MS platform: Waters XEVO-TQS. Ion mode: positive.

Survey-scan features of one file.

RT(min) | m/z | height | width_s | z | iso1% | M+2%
16.12 | 823.537 | 6.1e6 | 22 | - | - | -
16.12 | 823.153 | 5.9e6 | 22 | - | - | -
16.12 | 849.140 | 4.7e6 | 22 | - | - | -
16.17 | 796.591 | 6.3e6 | 171 | - | - | -
16.17 | 809.968 | 6.3e6 | 111 | - | - | -
16.17 | 796.527 | 6.2e6 | 234 | - | - | -
16.17 | 811.504 | 6.1e6 | 19 | - | - | -
16.17 | 811.056 | 6.0e6 | 25 | - | - | -
16.17 | 836.722 | 6.0e6 | 16 | - | - | -
16.17 | 836.466 | 5.9e6 | 16 | - | - | -
16.17 | 810.800 | 5.9e6 | 70 | - | - | -
16.17 | 796.783 | 5.7e6 | 22 | - | - | -
16.17 | 811.120 | 5.5e6 | 22 | - | - | -
16.17 | 811.248 | 5.4e6 | 16 | - | - | -
16.17 | 796.911 | 5.4e6 | 19 | - | - | -
16.17 | 849.332 | 5.2e6 | 28 | - | - | -
16.17 | 797.487 | 5.1e6 | 22 | - | - | -
16.17 | 849.652 | 5.0e6 | 28 | - | - | -
16.17 | 797.103 | 5.0e6 | 16 | - | - | -
16.17 | 849.588 | 5.0e6 | 35 | - | - | -
16.17 | 836.210 | 4.9e6 | 16 | - | - | -
16.17 | 823.729 | 4.9e6 | 25 | - | - | -
16.17 | 837.043 | 4.8e6 | 13 | - | - | -
16.17 | 849.460 | 4.5e6 | 32 | - | - | -
16.17 | 836.850 | 4.3e6 | 22 | - | - | -
16.17 | 811.888 | 4.2e6 | 28 | - | - | -
16.22 | 811.440 | 6.3e6 | 16 | - | - | -
16.22 | 823.281 | 6.3e6 | 25 | - | - | -
16.22 | 796.847 | 6.2e6 | 28 | - | - | -
16.22 | 810.992 | 6.0e6 | 22 | - | - | -
16.22 | 811.376 | 6.0e6 | 22 | - | - | -
16.22 | 836.146 | 6.0e6 | 16 | - | - | -
16.22 | 836.274 | 5.9e6 | 25 | - | - | -
16.22 | 796.271 | 5.9e6 | 218 | - | - | -
16.22 | 836.082 | 5.6e6 | 16 | - | - | -
16.22 | 810.928 | 5.5e6 | 25 | - | - | -
16.22 | 604.632 | 5.5e6 | 41 | - | - | -
16.22 | 796.719 | 5.4e6 | 22 | - | - | -
16.22 | 825.905 | 5.2e6 | 16 | - | - | -
16.22 | 811.184 | 5.0e6 | 19 | - | - | -
